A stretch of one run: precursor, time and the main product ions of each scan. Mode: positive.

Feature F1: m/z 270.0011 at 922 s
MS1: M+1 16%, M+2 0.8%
104.9924;100%
105.9957;45%

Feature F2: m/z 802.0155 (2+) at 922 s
186.9954;67%
268.9981;100%
270.0015;3%
351.0010;3%
433.0043;6%

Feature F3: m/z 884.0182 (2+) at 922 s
186.9954;55%
268.9980;100%
270.0014;3%
351.0010;5%
433.0042;9%

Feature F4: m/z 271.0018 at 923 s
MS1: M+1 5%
104.9923;100%
105.9957;12%
106.9965;46%

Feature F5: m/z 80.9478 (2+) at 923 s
52.6860;1%
52.7063;1%
55.1306;1%
56.9036;1%
58.0318;1%
73.2275;1%
73.6201;1%
79.0339;1%
80.9479;100%
84.1908;1%
84.6830;1%
85.0643;1%
90.4351;1%
93.0750;1%

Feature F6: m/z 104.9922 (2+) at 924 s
56.7706;15%
70.7636;14%
76.2992;16%
86.7771;14%
87.5536;14%
88.4308;14%
90.4541;16%
90.9276;15%
91.6205;100%
91.6236;73%
92.3294;16%
102.1518;15%
102.3607;18%
124.1481;17%

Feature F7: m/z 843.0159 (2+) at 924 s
104.9923;44%
186.9953;100%
268.9980;70%

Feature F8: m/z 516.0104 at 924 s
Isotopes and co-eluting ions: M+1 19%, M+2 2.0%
104.9923;100%
105.9957;20%
186.9954;56%
187.9988;28%

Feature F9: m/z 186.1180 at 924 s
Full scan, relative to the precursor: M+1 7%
55.0167;1%
67.0663;1%
177.0054;1%
186.1183;100%

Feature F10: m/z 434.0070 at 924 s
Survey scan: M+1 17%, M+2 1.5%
104.9923;100%
105.9957;25%
186.9954;17%
187.9988;11%

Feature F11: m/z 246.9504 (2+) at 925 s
82.9449;100%
104.9923;46%

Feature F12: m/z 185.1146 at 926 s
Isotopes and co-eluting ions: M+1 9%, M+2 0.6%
50.6839;1%
84.4518;1%
144.9441;1%
151.3537;1%
156.8955;1%
177.5551;1%
185.1149;100%

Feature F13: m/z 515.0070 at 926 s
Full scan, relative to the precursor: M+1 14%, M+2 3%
104.9923;100%
186.9953;72%
268.9980;4%

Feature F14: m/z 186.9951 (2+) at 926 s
104.9923;100%

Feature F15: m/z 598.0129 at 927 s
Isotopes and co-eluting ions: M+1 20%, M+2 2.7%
104.9923;100%
105.9956;18%
186.9953;81%
187.9987;33%
268.9980;9%
270.0014;7%

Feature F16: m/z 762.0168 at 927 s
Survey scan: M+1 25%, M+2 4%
104.9923;64%
105.9956;7%
186.9953;100%
187.9987;27%
268.9980;38%
270.0014;17%

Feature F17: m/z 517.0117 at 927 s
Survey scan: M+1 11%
104.9923;100%
105.9956;10%
106.9965;16%
186.9954;53%
187.9987;11%
188.9996;22%

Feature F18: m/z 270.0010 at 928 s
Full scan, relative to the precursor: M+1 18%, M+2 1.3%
104.9923;100%
105.9957;48%

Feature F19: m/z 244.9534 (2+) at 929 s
80.9479;100%
104.9923;48%

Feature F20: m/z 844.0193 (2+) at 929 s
186.9954;71%
187.9987;15%
268.9981;100%
270.0014;37%

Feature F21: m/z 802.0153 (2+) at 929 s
186.9954;68%
268.9981;100%
351.0010;3%
433.0043;6%

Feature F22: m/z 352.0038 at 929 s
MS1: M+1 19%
104.9924;100%
105.9957;32%
186.9955;8%
187.9989;8%

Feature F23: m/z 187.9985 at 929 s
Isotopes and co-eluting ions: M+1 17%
104.9924;100%
105.9957;93%

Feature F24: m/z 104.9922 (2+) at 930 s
58.5467;7%
61.0403;8%
65.6650;9%
68.5711;8%
69.0864;9%
70.6112;8%
72.7685;9%
79.9904;8%
91.6220;100%
108.4205;8%

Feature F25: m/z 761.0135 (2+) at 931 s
104.9923;55%
186.9954;100%
268.9980;43%

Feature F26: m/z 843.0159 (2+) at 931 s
186.9954;63%
268.9980;100%

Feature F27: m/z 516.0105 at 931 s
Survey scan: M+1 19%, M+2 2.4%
104.9923;100%
105.9956;19%
186.9954;57%
187.9988;28%

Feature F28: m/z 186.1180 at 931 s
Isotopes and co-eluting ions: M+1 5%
71.0107;1%
82.7992;1%
91.6215;6%
133.5644;1%
157.0569;1%
186.1183;100%

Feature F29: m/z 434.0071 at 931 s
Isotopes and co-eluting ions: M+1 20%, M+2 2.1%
104.9923;100%
105.9957;24%
186.9954;17%
187.9988;11%

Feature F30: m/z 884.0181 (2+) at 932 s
186.9954;55%
268.9981;100%
351.0009;4%
433.0042;9%

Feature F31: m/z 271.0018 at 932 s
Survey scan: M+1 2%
104.9924;100%
105.9957;11%
106.9965;44%

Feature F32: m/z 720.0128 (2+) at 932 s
104.9923;56%
186.9954;99%
268.9980;100%
270.0016;3%
433.0041;3%

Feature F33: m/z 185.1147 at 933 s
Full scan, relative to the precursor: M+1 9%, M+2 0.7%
52.9636;1%
65.0029;1%
81.1146;1%
83.8959;1%
185.1149;100%

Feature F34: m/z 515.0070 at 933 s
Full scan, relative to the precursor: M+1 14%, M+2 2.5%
104.9923;100%
186.9954;72%
268.9980;4%

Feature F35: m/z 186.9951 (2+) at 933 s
104.9923;100%

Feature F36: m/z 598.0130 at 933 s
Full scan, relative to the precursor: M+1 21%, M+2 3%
104.9923;100%
105.9956;16%
186.9954;82%
187.9987;33%
268.9980;9%
270.0014;6%

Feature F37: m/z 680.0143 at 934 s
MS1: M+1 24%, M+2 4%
104.9922;67%
105.9956;9%
186.9953;100%
187.9986;32%
268.9979;26%
270.0014;16%

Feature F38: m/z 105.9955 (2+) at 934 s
50.0033;51%
56.5506;55%
56.6080;61%
57.3409;52%
63.3478;64%
64.9272;58%
82.3876;59%
89.5540;61%
90.9189;72%
91.6209;100%
91.6232;94%
112.5649;69%
116.4180;64%
121.1658;72%

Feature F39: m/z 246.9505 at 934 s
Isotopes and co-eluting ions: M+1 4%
82.9449;100%
104.9923;47%

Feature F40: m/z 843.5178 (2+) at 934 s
186.9952;66%
268.9977;100%
270.0010;7%

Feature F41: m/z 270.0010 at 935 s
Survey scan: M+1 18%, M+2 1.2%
104.9923;100%
105.9957;48%

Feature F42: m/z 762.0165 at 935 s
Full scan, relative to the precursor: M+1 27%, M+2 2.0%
104.9923;63%
105.9956;7%
186.9953;100%
187.9987;26%
268.9980;37%
270.0014;16%

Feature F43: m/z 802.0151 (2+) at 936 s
186.9953;70%
268.9980;100%
351.0009;4%
433.0042;6%

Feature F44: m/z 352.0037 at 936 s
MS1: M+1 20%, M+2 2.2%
104.9923;100%
105.9956;32%
186.9954;8%
187.9987;8%

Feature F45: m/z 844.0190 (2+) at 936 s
186.9953;72%
187.9987;16%
268.9980;100%
270.0013;37%

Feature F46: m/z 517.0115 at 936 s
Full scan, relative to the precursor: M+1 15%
104.9923;100%
105.9956;9%
106.9964;15%
186.9953;54%
187.9987;11%
188.9996;22%

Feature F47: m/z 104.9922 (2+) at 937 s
50.5882;15%
61.5530;17%
72.3812;18%
79.9697;16%
82.1906;18%
89.8308;16%
91.6205;100%
91.6236;97%
96.7581;17%
99.2860;15%
104.9925;21%

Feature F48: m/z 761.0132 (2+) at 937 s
104.9923;54%
186.9953;100%
268.9980;42%

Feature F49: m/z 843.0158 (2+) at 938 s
186.9954;63%
268.9980;100%

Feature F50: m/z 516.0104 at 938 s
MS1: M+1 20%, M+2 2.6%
104.9923;100%
105.9956;20%
186.9954;58%
187.9987;29%

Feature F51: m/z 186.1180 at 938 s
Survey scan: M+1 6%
60.9618;1%
65.9165;1%
67.0291;1%
72.0201;1%
138.1595;1%
154.0196;1%
186.1183;100%

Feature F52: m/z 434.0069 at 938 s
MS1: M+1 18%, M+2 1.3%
104.9923;100%
105.9956;24%
186.9954;16%
187.9987;11%

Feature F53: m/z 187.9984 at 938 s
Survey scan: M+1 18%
104.9923;96%
105.9957;100%

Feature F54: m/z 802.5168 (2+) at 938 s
186.9954;71%
187.9987;4%
268.9980;100%
270.0014;10%
351.0010;4%
433.0042;6%

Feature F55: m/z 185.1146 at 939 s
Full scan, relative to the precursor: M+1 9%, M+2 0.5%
62.9083;1%
80.8717;1%
95.0317;1%
185.1149;100%

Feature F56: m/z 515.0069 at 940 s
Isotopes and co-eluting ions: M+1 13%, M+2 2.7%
104.9923;100%
186.9954;71%
268.9981;5%

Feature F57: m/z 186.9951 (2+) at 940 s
104.9924;100%

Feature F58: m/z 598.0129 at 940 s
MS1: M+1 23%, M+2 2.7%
104.9923;100%
105.9956;17%
186.9954;84%
187.9987;32%
268.9980;9%
270.0014;7%

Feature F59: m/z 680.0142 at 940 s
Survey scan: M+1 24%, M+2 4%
104.9923;68%
105.9956;9%
186.9954;100%
187.9987;33%
268.9981;27%
270.0015;15%

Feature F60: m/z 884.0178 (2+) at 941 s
186.9953;57%
268.9980;100%
270.0014;3%
351.0007;4%
433.0040;9%

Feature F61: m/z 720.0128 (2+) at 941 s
104.9923;56%
186.9954;97%
268.9980;100%
270.0014;3%

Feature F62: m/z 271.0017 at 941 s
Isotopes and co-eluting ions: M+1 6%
104.9923;100%
105.9957;11%
106.9965;45%

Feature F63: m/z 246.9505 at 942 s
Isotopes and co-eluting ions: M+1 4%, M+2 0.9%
82.9449;100%
104.9923;48%

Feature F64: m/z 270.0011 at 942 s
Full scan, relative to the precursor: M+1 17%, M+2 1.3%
104.9923;100%
105.9956;51%

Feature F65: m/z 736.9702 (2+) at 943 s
104.9922;48%
162.9509;4%
186.9953;100%
244.9538;60%
268.9980;77%
326.9458;5%

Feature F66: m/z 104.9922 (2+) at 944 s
53.2252;10%
57.1940;10%
72.3658;10%
76.3307;14%
79.5549;13%
82.3108;10%
84.5169;12%
91.6209;100%
91.6240;30%
97.7519;10%
103.0405;11%
106.6581;14%
117.9507;11%
121.1099;12%

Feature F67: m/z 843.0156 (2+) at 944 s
186.9953;63%
268.9979;100%

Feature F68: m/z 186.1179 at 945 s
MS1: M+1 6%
114.0990;1%
120.9048;1%
127.9372;1%
129.0746;1%
134.1383;1%
143.9095;1%
172.8949;1%
175.8042;1%
178.0477;1%
186.1182;100%

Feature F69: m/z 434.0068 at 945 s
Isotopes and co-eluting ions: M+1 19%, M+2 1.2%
104.9923;100%
105.9956;24%
186.9954;17%
187.9987;11%

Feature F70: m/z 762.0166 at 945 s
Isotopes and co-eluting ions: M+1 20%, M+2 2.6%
104.9922;64%
105.9956;7%
186.9953;100%
187.9986;26%
268.9979;39%
270.0013;16%

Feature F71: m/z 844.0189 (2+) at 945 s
186.9953;71%
187.9986;15%
268.9980;100%
270.0013;37%

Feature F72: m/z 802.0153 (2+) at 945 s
186.9953;69%
268.9980;100%
270.0014;3%
351.0009;4%
433.0042;6%

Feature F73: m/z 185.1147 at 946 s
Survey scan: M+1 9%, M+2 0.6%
69.0629;1%
77.9403;1%
97.9320;1%
98.8867;1%
99.9157;1%
169.1774;1%
177.0147;1%
182.7785;1%
185.1149;100%

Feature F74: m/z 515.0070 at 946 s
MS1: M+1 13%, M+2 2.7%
104.9923;100%
186.9953;71%
268.9981;4%

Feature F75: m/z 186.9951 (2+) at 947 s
104.9923;100%

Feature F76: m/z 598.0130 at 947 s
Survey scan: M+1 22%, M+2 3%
104.9923;100%
105.9956;17%
186.9953;84%
187.9987;32%
268.9980;9%
270.0014;7%

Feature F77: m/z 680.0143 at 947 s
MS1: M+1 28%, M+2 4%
104.9923;64%
105.9956;9%
186.9954;100%
187.9987;31%
268.9980;27%
270.0015;16%

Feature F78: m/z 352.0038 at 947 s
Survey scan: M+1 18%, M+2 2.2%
104.9923;100%
105.9957;34%
186.9954;8%
187.9988;8%

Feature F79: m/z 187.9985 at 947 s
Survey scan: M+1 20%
104.9924;100%
105.9957;97%

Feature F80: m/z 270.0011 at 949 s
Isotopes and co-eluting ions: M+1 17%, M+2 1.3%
104.9923;100%
105.9957;49%

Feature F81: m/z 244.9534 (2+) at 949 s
80.9478;100%
104.9923;49%

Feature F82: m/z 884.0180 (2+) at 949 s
186.9953;55%
268.9980;100%
270.0013;3%
351.0008;4%
433.0041;9%

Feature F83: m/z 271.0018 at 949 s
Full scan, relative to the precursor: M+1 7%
104.9923;100%
105.9957;11%
106.9965;47%

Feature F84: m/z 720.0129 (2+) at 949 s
104.9923;57%
186.9953;99%
268.9980;100%
270.0014;3%
433.0041;3%

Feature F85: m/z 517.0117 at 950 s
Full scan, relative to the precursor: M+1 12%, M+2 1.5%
104.9923;100%
105.9956;10%
106.9964;15%
186.9953;54%
187.9987;11%
188.9995;23%

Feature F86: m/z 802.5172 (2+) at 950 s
186.9953;70%
187.9986;4%
268.9980;100%
270.0013;10%
351.0009;3%
433.0040;6%

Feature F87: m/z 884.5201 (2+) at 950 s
186.9953;58%
187.9986;3%
268.9980;100%
270.0013;9%
351.0008;4%
433.0040;9%

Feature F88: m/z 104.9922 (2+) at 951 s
51.4204;10%
62.4502;12%
73.6570;11%
75.4635;13%
88.7808;12%
91.6202;36%
91.6232;100%
96.8877;14%
111.3756;12%
121.0077;14%

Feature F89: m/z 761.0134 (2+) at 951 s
104.9922;56%
186.9953;100%
268.9979;43%

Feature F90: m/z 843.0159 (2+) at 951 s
186.9954;63%
268.9980;100%

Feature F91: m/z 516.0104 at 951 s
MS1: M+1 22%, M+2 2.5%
104.9923;100%
105.9956;20%
186.9953;55%
187.9987;28%

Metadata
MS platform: Thermo Exactive Plus Orbitrap
Method: HILIC, positive mode
Run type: blank
Study: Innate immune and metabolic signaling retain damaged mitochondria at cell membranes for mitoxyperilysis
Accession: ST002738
